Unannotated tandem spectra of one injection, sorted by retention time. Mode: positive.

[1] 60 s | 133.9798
97.958  5557; 97.992  2222; 98.987  1313; 106.965  6128; 113.961  1448; 115.051  2290; 115.971  1919; 116.005  1313; 116.930  2020; 117.054  1750; 120.939  1785; 121.084  842; 124.974  3367; 131.984  1549; 133.979  10000

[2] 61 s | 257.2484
112.052  3801; 117.090  1815; 119.084  1884; 135.932  1884; 142.989  2295; 143.947  2089; 153.911  2534; 161.924  2123; 183.900  2192; 186.937  2534; 188.892  2157; 200.925  1815; 210.927  1815; 212.921  2295; 218.940  10000; 232.928  2261; 233.914  2089; 236.948  3733; 237.946  2363; 238.886  1952; 238.945  1884; 252.944  1986

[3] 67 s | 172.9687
102.956  1697; 106.963  1403; 113.939  2444; 113.961  1335; 115.968  4028; 116.020  1493; 116.933  3823; 120.996  1583; 124.974  6582; 133.978  10000; 134.943  6924; 134.984  1448; 137.944  1493; 138.951  4773; 141.942  1787; 142.985  6538; 143.983  1583; 144.964  1787; 152.953  3755; 156.961  6562; 170.962  1493; 172.969  1652

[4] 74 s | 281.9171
136.062  1588; 149.129  1643; 198.932  2256; 200.949  1838; 201.098  1755; 213.941  1588; 216.927  1671; 220.911  1615; 221.142  1923; 229.949  2006; 236.915  1866; 242.905  1838; 244.878  1838; 245.900  2646; 246.891  2034; 252.960  1671; 254.922  2423; 261.899  1727; 262.929  3230; 263.906  10000; 267.913  1866; 269.920  2507

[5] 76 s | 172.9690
88.952  3435; 106.963  1825; 116.932  3696; 116.966  1541; 124.974  4644; 126.968  1541; 133.978  8604; 134.940  8628; 134.977  2440; 135.946  1398; 135.992  1588; 137.946  1635; 138.954  5879; 142.985  7510; 145.948  1398; 150.948  1564; 152.952  1351; 156.963  10000; 158.030  1635; 163.967  2322; 170.964  1588; 172.972  2866

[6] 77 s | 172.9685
97.958  5059; 112.076  1917; 112.960  1616; 116.933  2036; 116.968  2306; 124.974  7246; 133.980  9189; 134.943  4551; 134.975  1857; 135.939  2634; 136.929  1766; 138.953  9312; 142.051  1886; 142.986  3442; 143.978  1946; 145.952  3354; 152.951  5718; 153.956  1976; 154.959  1737; 154.992  2395; 156.963  10000; 170.961  2935

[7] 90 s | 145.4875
88.954  5190; 97.961  2649; 98.957  2081; 101.985  1567; 106.962  4377; 110.012  2460; 115.969  3459; 116.093  1405; 116.969  1838; 117.056  1460; 118.066  1432; 120.945  1432; 124.976  8701; 126.966  1541; 133.981  10000; 134.940  2108; 134.975  1919; 135.012  1460; 136.938  1621; 138.956  1432; 142.985  3325; 143.034  2054

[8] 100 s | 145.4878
88.953  2482; 96.997  875; 97.957  2500; 98.959  804; 106.962  1322; 110.972  750; 115.966  3411; 116.936  1179; 116.961  822; 116.982  947; 117.056  1196; 120.964  1268; 124.975  2142; 125.972  1411; 133.980  10000; 134.942  839; 134.977  1857; 138.949  1571; 141.963  857; 142.913  1000; 142.983  2196; 143.068  964

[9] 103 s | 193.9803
104.984  1616; 113.963  1479; 114.031  1534; 116.933  1479; 118.969  1753; 122.950  2766; 133.981  1781; 134.939  1561; 140.960  6934; 147.914  1644; 152.952  3699; 155.920  2192; 156.961  2192; 158.972  5562; 159.987  1589; 163.953  1561; 168.929  1506; 170.963  1671; 173.932  1589; 174.987  1946; 176.981  10000; 177.003  1479

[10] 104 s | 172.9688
97.958  2386; 99.954  2462; 104.949  2690; 106.962  6704; 115.968  4243; 116.932  7422; 120.955  3484; 124.973  7046; 132.066  2462; 133.977  9619; 134.944  7271; 134.979  4167; 136.945  2615; 138.953  6099; 142.983  10000; 145.952  3030; 152.952  6138; 154.962  2842; 156.962  8828; 163.968  3901; 164.982  2500; 170.961  3789

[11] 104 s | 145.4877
67.062  914; 88.952  6294; 89.952  1432; 97.961  1876; 104.054  1753; 106.965  1630; 115.055  938; 115.967  5605; 116.928  1357; 117.071  1309; 120.940  1013; 124.974  5581; 125.972  1852; 128.961  1284; 129.053  1333; 133.979  10000; 134.940  1383; 134.981  1531; 135.939  1160; 142.983  4321; 143.075  1531; 143.987  2025

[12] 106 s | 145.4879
88.953  5049; 96.960  1320; 97.956  1599; 99.956  1320; 106.963  3147; 108.956  1548; 115.967  4087; 116.930  2639; 120.940  1472; 120.968  1675; 124.975  6597; 125.979  1726; 126.975  1498; 129.049  1498; 133.979  10000; 134.939  1498; 135.974  1649; 138.925  1573; 140.948  1421; 140.985  1345; 142.985  4873; 143.986  1421

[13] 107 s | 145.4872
88.955  939; 97.957  2166; 98.960  1300; 106.004  758; 106.963  3772; 115.058  740; 115.968  2239; 116.933  920; 117.964  993; 121.029  1029; 124.929  650; 124.973  3176; 127.051  740; 132.073  1083; 133.979  10000; 134.943  2905; 134.980  993; 138.952  1354; 140.957  920; 142.988  4585; 143.070  1697; 143.986  1227

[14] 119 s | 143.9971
88.955  1852; 89.947  2006; 97.956  1882; 99.952  1450; 99.966  710; 104.943  741; 106.961  3550; 115.969  1605; 116.931  1666; 118.941  2006; 120.942  2625; 124.974  1882; 125.972  2068; 128.956  1914; 133.980  10000; 134.978  1729; 135.049  494; 136.067  741; 136.936  864

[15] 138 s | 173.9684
93.086  1278; 97.958  1383; 106.963  2908; 107.968  1296; 110.962  1226; 115.968  3994; 116.001  1208; 116.930  2644; 124.976  3101; 125.973  1401; 127.943  1138; 133.932  1121; 133.980  4587; 138.954  4885; 142.970  1208; 142.986  4834; 149.100  1121; 152.952  2698; 154.949  1191; 156.964  10000; 158.979  1261; 163.966  2382

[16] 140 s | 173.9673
88.954  962; 97.961  1194; 106.964  1410; 111.958  1294; 115.968  2438; 116.930  1244; 117.929  1144; 124.973  2057; 131.018  1161; 133.978  10000; 135.976  978; 136.945  1161; 138.952  2305; 139.950  1061; 140.957  1045; 142.985  5190; 149.010  1194; 152.950  1758; 156.962  4692; 157.033  978; 157.959  1327; 163.965  1891

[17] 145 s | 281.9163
131.003  1343; 134.948  1318; 136.934  1295; 172.968  1775; 182.936  1318; 192.959  1390; 193.947  1462; 197.911  1487; 200.921  1390; 206.877  1390; 227.889  2637; 237.883  1439; 241.935  1343; 244.919  1534; 245.897  1559; 252.950  1462; 263.906  10000; 264.911  1847; 265.144  1415; 269.923  1390; 272.922  1559; 281.919  1390

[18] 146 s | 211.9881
96.987  1707; 97.959  1680; 106.962  2881; 115.968  1866; 116.963  1600; 124.975  5039; 125.965  1600; 128.985  2346; 133.898  1813; 133.979  10000; 134.943  4719; 142.984  3386; 151.990  2612; 159.949  2159; 172.970  1707; 173.930  1653; 181.976  1840; 185.025  1787; 191.941  1866; 191.984  1627; 202.942  1627; 209.957  1707

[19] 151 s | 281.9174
136.062  3105; 136.122  1256; 147.083  1410; 148.976  1344; 164.923  1366; 204.912  1542; 206.943  1256; 209.880  1234; 212.932  1938; 215.895  1740; 227.887  1476; 230.931  1300; 234.930  1873; 237.878  2467; 239.926  1366; 239.948  1256; 245.890  2158; 252.911  1300; 260.896  1234; 262.925  1234; 263.905  10000; 269.899  1278

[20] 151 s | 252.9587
170.966  2173; 180.085  2013; 183.908  3196; 186.927  2013; 195.085  2300; 195.906  2460; 198.925  2876; 200.929  2365; 204.938  1917; 213.048  2013; 213.914  3611; 214.927  2013; 216.937  4888; 218.936  4600; 228.927  2141; 232.930  2045; 234.788  2013; 234.950  10000; 235.938  1885; 239.932  1917; 241.007  2108; 241.916  2045

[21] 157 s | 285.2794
112.050  1740; 134.938  1565; 136.061  10000; 137.041  1942; 140.077  1768; 152.984  1826; 195.024  1565; 201.051  1624; 204.941  1565; 206.886  2463; 238.935  1681; 242.052  1594; 247.091  1740; 248.943  1913; 250.932  1797; 253.891  1594; 255.919  1652; 269.929  2290; 271.927  2145; 272.926  1710; 275.896  1942; 281.912  1971

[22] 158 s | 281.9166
119.038  1559; 136.062  10000; 137.061  1226; 170.966  847; 174.040  1089; 188.034  847; 203.919  983; 221.918  1044; 224.919  938; 227.887  2406; 230.931  938; 238.883  1332; 244.929  2042; 245.895  2783; 251.901  1150; 252.922  878; 252.947  1346; 259.914  908; 262.928  2360; 263.906  1195; 268.992  1044; 269.923  1165

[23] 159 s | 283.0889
136.062  10000; 139.111  3511; 194.893  1862; 205.095  2313; 224.910  1702; 226.893  1755; 226.920  2340; 227.882  2686; 233.944  1702; 234.904  1809; 236.897  2074; 239.914  2074; 243.224  1915; 244.918  3618; 245.892  2500; 262.927  1809; 263.906  5986; 265.901  2659; 266.932  1782; 269.924  2074; 270.918  1676; 280.933  2288

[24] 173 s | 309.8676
84.048  1537; 127.033  1560; 129.102  10000; 147.042  1422; 148.061  1605; 174.944  1582; 202.903  1605; 209.125  2271; 222.104  1537; 222.922  1628; 255.922  1537; 257.196  1422; 258.903  1835; 275.147  1467; 276.907  2477; 286.182  1560; 287.909  1790; 291.978  1582; 292.908  2844; 294.907  2522; 299.914  1697; 301.682  2959

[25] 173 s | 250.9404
115.961  2043; 131.089  2107; 140.917  1792; 158.928  1824; 165.924  1949; 173.007  1792; 173.929  1887; 175.044  2327; 194.946  1761; 198.929  3301; 203.914  1824; 204.937  3333; 209.953  2170; 212.917  2264; 213.912  1949; 214.909  1698; 216.935  6636; 222.992  2043; 229.907  1855; 232.923  3931; 234.949  10000; 247.921  1887

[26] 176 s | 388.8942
175.078  6001; 175.120  5281; 187.957  5921; 274.896  5200; 294.186  4800; 305.134  4880; 308.859  5840; 311.918  5120; 312.907  10000; 329.885  4961; 330.924  5681; 332.869  5200; 333.932  5200; 338.164  5762; 343.684  4880; 348.861  5921; 354.826  5681; 354.871  6163; 360.948  5439; 369.686  5921; 370.883  8243; 388.889  9044

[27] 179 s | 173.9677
90.906  1781; 99.964  1781; 106.962  1973; 107.968  1808; 113.942  1699; 114.953  1753; 115.968  3369; 120.959  3152; 124.973  5234; 127.941  1753; 131.975  1836; 133.978  5068; 136.977  1918; 138.956  2959; 142.988  3206; 143.981  1918; 147.034  1973; 154.955  1781; 155.970  1753; 156.960  10000; 157.957  3152; 163.961  1808

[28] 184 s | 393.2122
110.075  1296; 121.058  1459; 127.071  1643; 129.102  1528; 133.065  1320; 139.113  1296; 155.019  1296; 167.072  1736; 182.059  1436; 239.049  1366; 260.899  1898; 280.917  1389; 281.819  1320; 294.894  1412; 300.863  1296; 304.861  1412; 330.389  1296; 330.874  1573; 331.000  1296; 339.843  1389; 349.880  1412; 393.211  10000

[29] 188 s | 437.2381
186.134  983; 209.113  909; 241.124  1058; 249.915  891; 258.095  1206; 298.036  965; 303.863  1058; 313.246  891; 313.880  983; 326.105  1151; 331.227  1113; 333.831  1058; 343.374  1113; 348.868  872; 354.186  891; 369.869  1206; 371.206  928; 386.190  1076; 392.351  1058; 396.964  1447; 432.658  1317; 437.234  10000

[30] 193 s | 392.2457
115.083  916; 116.068  1351; 129.073  945; 167.031  945; 171.054  974; 172.097  2588; 230.888  930; 294.902  1555; 297.117  959; 298.190  1133; 305.677  1265; 312.905  1105; 327.206  1017; 330.921  2122; 343.717  1656; 345.886  988; 354.869  1526; 357.895  1047; 367.861  945; 378.860  1003; 386.253  959; 392.245  10000

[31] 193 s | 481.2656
101.071  1385; 130.070  1332; 147.095  1576; 169.107  1467; 171.078  1740; 227.100  1414; 262.184  1631; 289.196  1385; 326.828  1711; 368.210  1576; 370.826  1984; 383.874  1711; 385.329  1440; 404.169  1440; 419.333  1467; 436.816  1522; 437.136  1603; 444.821  1740; 455.020  1766; 458.244  1957; 461.829  1359; 481.263  10000

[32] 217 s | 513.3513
116.073  2141; 131.046  1671; 133.065  1759; 143.120  1877; 166.039  1995; 171.115  10000; 172.117  2053; 195.149  1700; 239.170  2493; 270.148  2083; 284.198  4224; 285.214  1818; 298.211  1847; 322.375  1936; 333.198  1877; 358.246  1642; 360.291  1818; 416.376  1907; 442.207  1700; 451.491  1965; 471.287  1700; 491.089  1788

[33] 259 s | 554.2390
137.059  2576; 139.035  1918; 143.113  1644; 147.120  1808; 161.099  1671; 186.020  1753; 249.189  2493; 260.055  1644; 277.179  10000; 299.160  1699; 299.907  2109; 336.220  1836; 351.151  1753; 351.219  3835; 352.864  1836; 358.849  1781; 364.206  1946; 402.798  2028; 411.815  1918; 443.408  1781; 496.807  1644; 505.969  1918

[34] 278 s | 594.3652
104.107  4500; 105.110  754; 120.083  465; 132.102  2959; 140.138  497; 157.100  585; 380.144  690; 425.399  473; 436.825  465; 463.521  489; 468.341  489; 473.203  481; 480.308  978; 498.317  802; 558.341  3826; 559.337  1083; 562.672  521; 576.354  10000; 576.866  497; 577.357  4321; 578.357  1227; 594.364  3145

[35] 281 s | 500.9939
144.060  4148; 162.025  4297; 175.110  4075; 179.051  4370; 213.136  4592; 239.157  4741; 244.131  4148; 256.170  4888; 322.113  4519; 337.261  4443; 339.979  4741; 341.190  10000; 363.437  4814; 403.814  4963; 411.880  4443; 424.472  4888; 432.787  4370; 451.491  7480; 459.455  4297; 465.314  4592; 498.486  4443; 498.784  6074

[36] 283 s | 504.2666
98.061  244; 116.018  256; 144.072  312; 156.037  244; 162.021  609; 203.031  247; 238.167  256; 303.256  276; 305.139  215; 312.904  235; 312.950  247; 341.198  308; 390.193  260; 419.896  231; 449.679  264; 452.016  260; 486.250  576; 486.758  247; 487.258  357; 488.296  779; 502.452  450; 504.264  10000

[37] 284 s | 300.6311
95.084  4810; 107.090  7480; 147.121  5571; 158.936  5728; 159.057  4885; 160.055  5649; 160.995  4961; 190.081  5420; 196.087  5571; 205.103  5269; 214.046  4656; 215.078  5420; 222.144  5728; 222.897  4734; 225.059  4734; 235.123  10000; 244.132  7559; 253.141  6338; 253.926  4961; 257.791  5190; 258.245  5190; 297.943  4734

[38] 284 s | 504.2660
147.119  2322; 161.137  1826; 165.174  2043; 195.122  1919; 201.011  1858; 219.986  1858; 251.058  1796; 255.196  2106; 256.106  2106; 259.208  1765; 263.061  1796; 300.162  1733; 364.868  2539; 376.818  1796; 388.795  1858; 388.995  1796; 413.918  1733; 428.079  1826; 474.264  1919; 486.262  1919; 502.461  2693; 504.263  10000

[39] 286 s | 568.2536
103.942  1720; 106.049  1327; 137.060  1548; 173.028  1499; 189.089  1278; 202.057  1278; 249.187  2162; 277.181  10000; 311.066  1376; 329.073  1302; 351.216  6509; 363.038  1425; 383.235  1548; 392.185  1671; 407.843  1621; 442.487  1696; 490.762  1621; 492.390  1572; 503.885  1376; 526.246  1400; 565.256  2162; 566.258  3440

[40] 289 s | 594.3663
104.106  5566; 119.084  1892; 132.107  1836; 155.106  1921; 225.158  1666; 315.221  1780; 353.893  1978; 406.196  1780; 448.270  1638; 448.877  1836; 463.803  1666; 480.304  1694; 481.822  1752; 488.780  1752; 514.330  1666; 516.784  1921; 555.120  1638; 558.341  2457; 559.347  2090; 576.352  5591; 577.356  5454; 594.362  10000

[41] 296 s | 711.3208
123.939  1561; 283.130  1589; 317.178  1300; 358.201  1329; 364.139  1589; 364.653  1532; 415.856  1473; 431.045  1792; 477.094  1532; 478.246  1156; 519.153  1272; 546.954  1735; 549.247  1589; 551.263  1619; 555.261  1619; 562.733  1705; 570.416  2052; 589.008  1243; 595.741  1561; 607.794  1329; 629.764  1272; 711.312  10000

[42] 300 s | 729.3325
156.042  803; 168.087  992; 215.034  730; 239.129  774; 259.206  847; 262.030  891; 346.090  730; 347.102  774; 356.174  730; 364.086  1080; 421.145  686; 439.157  701; 564.212  774; 575.238  1051; 585.806  730; 591.216  1357; 603.228  10000; 604.236  2205; 629.770  934; 711.320  2249; 713.309  934; 729.326  2920

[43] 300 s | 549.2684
115.962  3064; 117.999  1615; 132.983  1393; 156.039  1671; 199.153  1615; 214.177  1504; 227.130  1532; 250.097  1615; 263.013  1949; 319.085  1393; 394.471  1421; 395.479  2229; 395.990  1838; 428.331  1476; 439.149  1449; 441.889  1449; 454.813  1532; 476.786  1643; 495.106  1449; 497.864  2759; 509.113  1476; 549.265  10000

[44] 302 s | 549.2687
98.981  217; 131.085  237; 158.998  256; 184.074  241; 255.181  276; 257.190  252; 259.079  291; 331.112  291; 349.003  221; 358.124  726; 368.256  217; 379.039  256; 387.216  605; 390.860  233; 439.161  551; 440.155  221; 442.500  276; 460.553  225; 469.565  213; 484.290  225; 547.250  645; 549.267  10000

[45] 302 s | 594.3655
104.105  6890; 159.012  1527; 173.015  1671; 175.107  1499; 211.037  1527; 270.106  2162; 271.138  1527; 295.153  1499; 304.200  1902; 386.077  1440; 389.031  1499; 390.221  1584; 417.254  1614; 424.444  1758; 436.330  1700; 450.072  2046; 451.318  1556; 465.439  1499; 533.361  1470; 536.322  1527; 576.361  1470; 594.367  10000

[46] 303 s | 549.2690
117.964  513; 125.022  398; 135.160  542; 171.117  441; 184.073  477; 229.078  470; 246.123  456; 247.993  427; 329.139  398; 354.875  427; 359.125  448; 372.953  463; 387.208  441; 405.299  398; 439.175  557; 440.165  831; 451.509  434; 454.805  484; 479.946  419; 510.111  477; 547.249  1273; 549.267  10000

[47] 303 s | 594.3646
104.105  2123; 132.103  1604; 249.072  1439; 303.195  1392; 319.854  1368; 361.278  1298; 369.380  1769; 377.224  1203; 378.218  1298; 383.173  1179; 416.218  1179; 428.817  1226; 446.961  1462; 452.939  1580; 490.106  1415; 535.068  1344; 536.320  1439; 541.801  1510; 576.352  1580; 591.271  1298; 592.346  2925; 594.363  10000

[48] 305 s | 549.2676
117.960  1167; 130.050  1267; 184.083  1288; 186.922  1307; 292.210  945; 331.106  1307; 341.220  1026; 359.158  1066; 359.864  1267; 360.136  966; 372.231  1428; 385.467  1348; 387.192  986; 389.227  1227; 412.046  1409; 414.830  986; 433.793  1046; 436.147  1167; 441.180  1086; 534.782  966; 547.253  1127; 549.268  10000

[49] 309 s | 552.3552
104.107  6560; 115.953  1993; 121.066  1929; 132.101  4760; 161.096  1962; 184.072  1800; 209.116  1898; 217.046  1898; 234.147  1962; 236.157  1898; 251.086  2122; 285.018  1898; 301.360  1865; 331.108  1962; 403.865  2220; 409.842  1833; 534.343  7333; 535.339  5658; 549.273  3505; 550.239  2669; 550.267  3569; 552.352  10000

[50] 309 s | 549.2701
90.980  1696; 95.012  1302; 104.107  1572; 115.960  1302; 118.070  1425; 132.101  1425; 133.099  1523; 159.117  1597; 177.037  1376; 234.138  1647; 314.977  1400; 336.041  1327; 384.946  1475; 388.865  1302; 406.790  1302; 431.325  1548; 445.337  1351; 445.947  1450; 447.347  1548; 534.337  2849; 535.347  2137; 549.264  10000

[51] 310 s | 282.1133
53.936  2476; 93.067  2317; 98.959  2698; 98.975  5713; 112.990  3174; 119.101  3777; 125.016  2444; 127.045  2349; 131.000  7808; 133.102  3618; 156.042  4062; 158.998  10000; 160.007  2380; 177.011  2285; 180.989  2317; 183.070  5176; 191.023  2856; 201.007  2634; 236.893  2380; 251.904  2349; 262.925  2983; 263.904  2666

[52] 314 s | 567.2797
128.044  707; 157.054  861; 178.107  861; 185.045  743; 195.055  707; 205.092  896; 228.768  720; 253.112  873; 330.154  720; 351.129  767; 357.697  802; 358.126  3762; 359.130  991; 389.136  755; 410.855  1002; 441.175  10000; 442.178  4258; 443.192  1521; 463.984  743; 511.455  731; 565.263  1191; 567.275  1604

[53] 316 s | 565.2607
124.998  1642; 185.044  1288; 187.107  1389; 201.038  2878; 238.871  1364; 246.066  1566; 275.076  1970; 329.149  1288; 331.100  6592; 358.123  3005; 389.142  2273; 402.104  1364; 417.786  1616; 424.169  1313; 440.789  2046; 442.178  2146; 442.244  10000; 453.820  1692; 469.164  1515; 488.868  1515; 545.806  1566; 549.266  2070

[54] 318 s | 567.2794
114.029  1970; 185.045  1642; 186.047  1851; 201.035  2119; 255.066  1731; 275.058  1761; 275.087  2150; 307.147  2059; 331.099  10000; 360.148  1940; 361.143  1970; 370.015  1821; 372.139  1851; 389.137  2059; 398.914  2030; 439.124  1821; 442.242  3701; 444.197  2627; 502.828  1851; 549.264  2358; 550.269  2537; 567.278  3164

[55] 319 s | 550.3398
104.108  5303; 105.111  793; 117.962  404; 132.103  1511; 133.969  441; 193.080  426; 273.153  434; 294.138  441; 306.157  396; 307.088  411; 320.067  404; 329.904  441; 352.065  426; 355.873  434; 396.798  449; 405.868  494; 413.077  441; 420.773  411; 447.811  531; 506.332  411; 534.353  666; 550.339  10000

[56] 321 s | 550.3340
104.109  3379; 115.959  1815; 119.959  1704; 132.103  3352; 184.077  1815; 196.009  1927; 236.150  1368; 237.948  1481; 272.068  1368; 312.118  2625; 333.114  1453; 344.152  1843; 370.872  1481; 405.062  1481; 406.285  1368; 442.060  1592; 469.845  1787; 471.766  1704; 478.839  1368; 498.508  1509; 508.174  2123; 550.337  10000

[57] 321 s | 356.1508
107.088  1815; 119.084  2722; 131.001  1498; 156.037  7778; 173.130  1649; 182.035  1588; 191.031  2012; 194.097  5127; 201.010  2966; 203.022  2179; 203.102  2057; 228.055  3706; 261.033  1664; 269.067  1467; 275.123  10000; 276.120  1680; 279.036  2330; 293.053  4358; 311.066  1709; 313.148  2830; 331.155  2239; 356.146  4189

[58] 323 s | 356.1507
119.085  1880; 131.004  1523; 133.103  1177; 147.030  1439; 156.037  3025; 158.998  1796; 170.996  1492; 182.035  1597; 183.048  1177; 191.021  1229; 191.044  1166; 203.023  1082; 217.041  1880; 219.056  1155; 228.057  3477; 237.059  1376; 275.121  10000; 279.039  1555; 293.058  3088; 311.067  2732; 313.149  1786; 356.152  2825

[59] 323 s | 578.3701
104.108  5278; 129.907  617; 132.100  1383; 178.105  629; 184.072  2903; 193.994  594; 247.122  594; 257.037  800; 275.123  789; 279.086  651; 285.190  629; 317.916  663; 331.928  629; 339.124  571; 369.349  823; 389.054  583; 444.843  663; 475.235  789; 517.277  571; 560.359  5635; 561.353  1978; 578.367  10000

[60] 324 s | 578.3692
104.107  3591; 132.101  6860; 161.107  1650; 178.109  2588; 184.071  6924; 185.074  1715; 191.075  1909; 236.909  1715; 265.060  1619; 309.131  1780; 359.071  1715; 382.160  1844; 391.283  1813; 445.128  1813; 462.685  1650; 469.564  1715; 481.486  2039; 551.277  2201; 560.363  7700; 561.361  4758; 576.344  2103; 578.367  10000

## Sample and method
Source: Acropora yongei
MS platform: maXis
Extract: 70% methanol
Method: C18 UPLC, positive ESI, maXis Q-TOF
Material: coral tissue extract
Data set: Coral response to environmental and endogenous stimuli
